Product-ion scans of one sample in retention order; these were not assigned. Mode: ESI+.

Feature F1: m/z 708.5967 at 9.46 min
mass/charge|height
89.0589|88
97.0649|86
155.1122|54
175.1323|73
177.1122|64
235.1265|54
255.1993|68
255.2310|697
256.2378|126
269.2466|342
270.2502|85
283.2624|1000
284.2646|139
307.2242|57
308.0171|61
327.1687|64
361.2395|54
399.2005|71
410.2810|54
549.2388|56
706.5245|59
708.5958|121

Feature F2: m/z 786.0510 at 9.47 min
mass/charge|height
115.1133|69
117.0924|65
123.0449|42
173.1541|156
213.0078|43
214.1555|41
215.1614|44
231.1956|106
233.1131|43
233.1765|41
237.1006|42
313.2037|55
330.7340|49
369.2609|65
387.2686|67
429.2820|43
487.3230|63
543.3826|48
601.4324|42
619.4278|52
769.6691|75
786.0504|1000

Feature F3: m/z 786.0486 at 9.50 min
mass/charge|height
100.0806|40
115.1102|51
117.0892|109
124.0907|57
159.1386|49
173.1529|123
177.1119|66
193.1629|39
198.0172|39
203.1248|63
231.1944|116
249.1537|49
311.1427|48
370.2680|44
371.2334|56
380.7528|45
429.2810|57
487.3217|79
503.2861|46
783.4190|45
783.5236|52
786.0486|1000

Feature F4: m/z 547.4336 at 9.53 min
mass/charge|height
87.0512|41
98.0667|37
101.0714|40
177.0164|38
200.9593|43
260.1646|36
263.1616|1000
263.2134|34
264.1658|159
265.0548|34
265.1635|36
296.3307|38
297.1300|34
298.3121|44
298.3475|78
317.1394|44
345.2327|47
347.1837|37
373.2168|38
545.3530|42
545.4102|36
547.4322|129

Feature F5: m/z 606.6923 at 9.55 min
mass/charge|height
97.0655|66
109.1071|52
138.1358|64
181.0856|52
191.1092|58
218.1930|61
229.0862|58
270.2799|56
279.1519|80
283.2640|71
291.1318|56
347.2132|68
351.1768|59
353.1688|54
367.2471|68
405.2346|58
515.3971|61
547.3315|56
603.4466|98
603.5216|68
604.6649|71
606.6912|1000

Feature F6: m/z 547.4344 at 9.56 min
mass/charge|height
137.0590|308
177.1279|313
193.0080|165
195.1414|176
196.8700|203
237.0023|170
253.1398|192
263.1601|1000
264.1617|275
281.0584|176
293.0934|187
298.3466|461
320.0829|198
339.2189|181
355.2564|170
365.1549|181
379.1731|198
449.2393|187
497.4863|176
545.4612|176
545.5067|176
547.4290|335

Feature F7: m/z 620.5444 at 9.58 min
mass/charge|height
85.1038|95
133.0851|75
137.1336|81
139.0737|84
178.0966|81
191.0156|79
223.1064|106
232.1285|77
240.0966|86
255.2302|1000
269.2458|582
270.2529|123
283.2622|661
284.2664|260
321.1347|77
426.9082|75
540.0075|123
559.0173|77
617.4663|156
618.0702|93
618.4096|81
618.4711|101

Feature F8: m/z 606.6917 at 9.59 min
mass/charge|height
87.0456|49
105.0457|50
139.0666|50
161.1321|52
185.1168|52
209.0857|49
236.1294|49
255.1282|49
265.1706|57
267.2273|50
285.1328|55
311.0093|50
329.1495|55
353.3971|57
445.3181|57
475.1734|54
603.4541|55
604.0773|50
604.4061|81
604.6036|50
604.6641|50
606.6907|1000

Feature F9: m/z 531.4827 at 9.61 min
mass/charge|height
180.9646|89
191.0917|59
197.0848|91
209.0795|73
226.9656|103
227.1999|139
242.9371|71
267.0603|71
279.1674|68
303.2261|80
311.1467|62
337.2001|82
361.2385|59
386.9870|91
412.0733|73
529.3300|89
529.4067|71
529.4498|55
531.4842|1000

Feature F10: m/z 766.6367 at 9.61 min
mass/charge|height
89.0467|31
115.0856|34
118.1223|31
133.0858|41
162.1039|31
177.1132|66
186.1230|31
227.1985|34
229.2187|37
234.1774|32
247.0106|34
255.2330|93
269.2481|188
270.2474|31
283.2624|1000
284.2655|171
285.1657|31
285.2691|36
763.5089|53
764.5284|40
764.8666|49
766.6399|155

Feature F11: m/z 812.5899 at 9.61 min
mass/charge|height
87.0436|459
99.0800|367
115.1112|561
117.0883|561
137.0563|418
173.1534|1000
175.1311|469
214.1432|408
228.1041|408
233.1935|806
255.1571|428
255.2291|623
270.2235|367
289.2358|653
291.2122|388
351.2170|408
369.2623|398
429.2960|582
545.3699|449
603.3908|531
679.4540|541
809.6783|541

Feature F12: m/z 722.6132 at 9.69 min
mass/charge|height
89.0581|53
133.0882|79
139.0829|56
175.1296|51
177.1140|53
229.1463|56
255.2303|136
267.1490|51
269.2481|126
270.2520|122
283.2022|61
283.2638|1000
284.2665|298
285.2661|56
371.2444|53
415.3345|51
473.3168|59
563.3736|60
612.9265|53
719.5477|53
720.5637|55
722.6042|152

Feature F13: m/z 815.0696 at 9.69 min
mass/charge|height
117.0873|128
173.1167|74
173.1534|340
174.1566|181
175.1294|101
186.1205|71
189.1073|71
189.1484|71
197.0739|82
231.1925|172
232.1950|105
305.2481|84
369.2646|90
372.2362|124
429.2854|86
487.3169|71
539.3681|78
543.4197|95
582.8888|82
738.2352|88
794.5977|74
815.0709|1000

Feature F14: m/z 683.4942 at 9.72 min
mass/charge|height
87.0439|561
115.0752|423
117.0913|1000
175.1335|593
195.9750|350
205.0902|447
233.1710|406
255.1609|463
270.2508|350
284.2637|431
313.1961|431
371.2424|447
389.2525|585
400.2537|463
409.2778|382
496.2712|374
496.3201|366
505.3387|431
551.3331|431
603.4356|439
621.4124|374
679.4604|455

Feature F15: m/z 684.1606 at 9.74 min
mass/charge|height
87.0452|430
117.0913|1000
167.1016|258
175.1337|649
191.1091|318
219.1530|278
233.1770|550
255.1503|424
313.1962|603
341.2047|344
371.2328|304
380.2487|450
380.7450|324
381.1779|397
387.2385|258
389.2513|397
417.2483|384
495.2599|417
552.3387|338
621.4114|278
647.2861|324
661.4545|258

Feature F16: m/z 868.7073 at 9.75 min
mass/charge|height
123.1133|69
159.1135|71
212.1056|75
212.1404|67
215.1852|75
245.1682|73
255.2348|71
283.2624|1000
284.2663|154
297.2794|92
309.0141|71
312.2993|85
327.2913|85
343.1989|75
404.7455|75
467.8049|67
533.3422|67
553.3569|106
555.3318|67
683.6286|69
725.6393|67
868.7034|135

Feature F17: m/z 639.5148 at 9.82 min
mass/charge|height
101.0668|53
123.1175|53
190.0257|43
194.0603|43
197.1122|51
207.0629|45
211.1290|43
223.1691|45
281.1412|52
283.2591|59
284.2647|56
285.2646|57
310.1313|44
311.2975|48
335.1408|45
355.1746|45
357.0859|44
406.9915|44
525.3096|45
636.9290|53
637.6940|45
639.5152|1000

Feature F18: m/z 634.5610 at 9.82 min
mass/charge|height
107.9679|78
140.0827|80
140.8829|94
141.1619|89
227.2016|167
251.1277|84
254.8658|75
255.2329|221
256.2351|107
265.1002|82
269.2447|107
283.2617|1000
284.2663|306
319.1835|121
327.1831|78
329.1596|103
347.2171|84
415.9552|80
515.3070|80
531.4403|80
631.4125|87
632.4966|107

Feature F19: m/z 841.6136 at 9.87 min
mass/charge|height
99.0791|220
115.1103|375
117.0932|327
159.1262|214
173.1535|1000
175.1342|220
176.1406|339
193.0817|208
203.1249|345
233.1734|327
256.1619|232
266.1671|226
311.2095|232
477.3726|256
505.3346|375
518.6589|238
545.3814|250
554.3610|214
785.6490|208
795.5491|250
825.5945|280
839.6631|268

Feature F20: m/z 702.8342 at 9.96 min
mass/charge|height
87.0418|72
90.9756|162
117.0901|126
158.9639|166
200.9563|68
216.9276|64
226.9518|1000
227.9597|100
294.8651|108
294.9403|80
306.0174|78
362.9265|250
498.9124|64
506.3505|66
507.2471|64
516.3567|82
554.3705|66
582.3982|72
642.9456|64
652.4178|80
687.5125|64
691.0894|82

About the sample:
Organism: Homo sapiens
Instrument: maXis
Clinical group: transplant recipients, chronic illness
Side: Right
Extract: methanol 100%
Material: face skin swab
Time: clinic visit
Treatment: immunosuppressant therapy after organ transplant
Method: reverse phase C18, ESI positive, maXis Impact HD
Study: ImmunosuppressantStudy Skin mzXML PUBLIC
